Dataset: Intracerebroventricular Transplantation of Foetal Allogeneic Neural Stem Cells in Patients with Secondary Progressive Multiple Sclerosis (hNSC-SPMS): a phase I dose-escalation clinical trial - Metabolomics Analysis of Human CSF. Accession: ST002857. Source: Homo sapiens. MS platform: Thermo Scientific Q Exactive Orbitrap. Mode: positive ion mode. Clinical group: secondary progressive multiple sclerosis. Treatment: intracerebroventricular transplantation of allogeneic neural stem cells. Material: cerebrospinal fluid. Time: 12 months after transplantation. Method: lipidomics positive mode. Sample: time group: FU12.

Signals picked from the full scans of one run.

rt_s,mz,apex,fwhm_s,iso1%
21,830.7598,1.7e5,9,-
21,345.0144,1.7e5,5,-
21,149.0185,1.7e5,14,-
21,404.8576,1.7e5,10,-
21,342.9309,1.7e5,6,-
21,470.8297,1.6e5,10,-
22,231.6644,2.7e5,7,-
22,452.9860,2.7e5,6,-
22,670.9401,2.6e5,4,-
22,554.9997,2.5e5,5,-
22,762.9311,2.5e5,5,-
22,805.0418,2.3e5,6,-
22,530.8728,2.1e5,5,-
22,590.9372,2.0e5,4,-
22,698.9945,1.9e5,5,-
22,948.9831,1.9e5,9,-
22,752.9411,1.7e5,4,-
22,244.8708,1.6e5,6,-
22,218.9173,1.4e5,6,-
23,472.9396,2.8e5,5,-
23,500.9917,2.8e5,9,-
23,578.9609,2.8e5,5,-
23,418.9887,2.7e5,6,-
23,702.8911,2.6e5,6,-
23,582.9947,2.6e5,7,-
23,726.9351,2.6e5,6,-
23,286.8599,2.5e5,6,-
23,228.0216,2.5e5,10,-
23,395.0275,2.5e5,6,-
23,784.8945,2.4e5,4,-
23,250.1775,2.3e5,19,-
23,390.9364,2.3e5,5,-
23,664.9976,2.3e5,6,-
23,530.8982,2.2e5,5,-
23,392.9070,1.9e5,4,-
23,636.9448,1.9e5,5,-
23,184.9773,1.9e5,6,-
23,808.9382,1.6e5,6,-
23,458.8794,1.1e5,5,-
24,341.0334,1.8e5,6,-
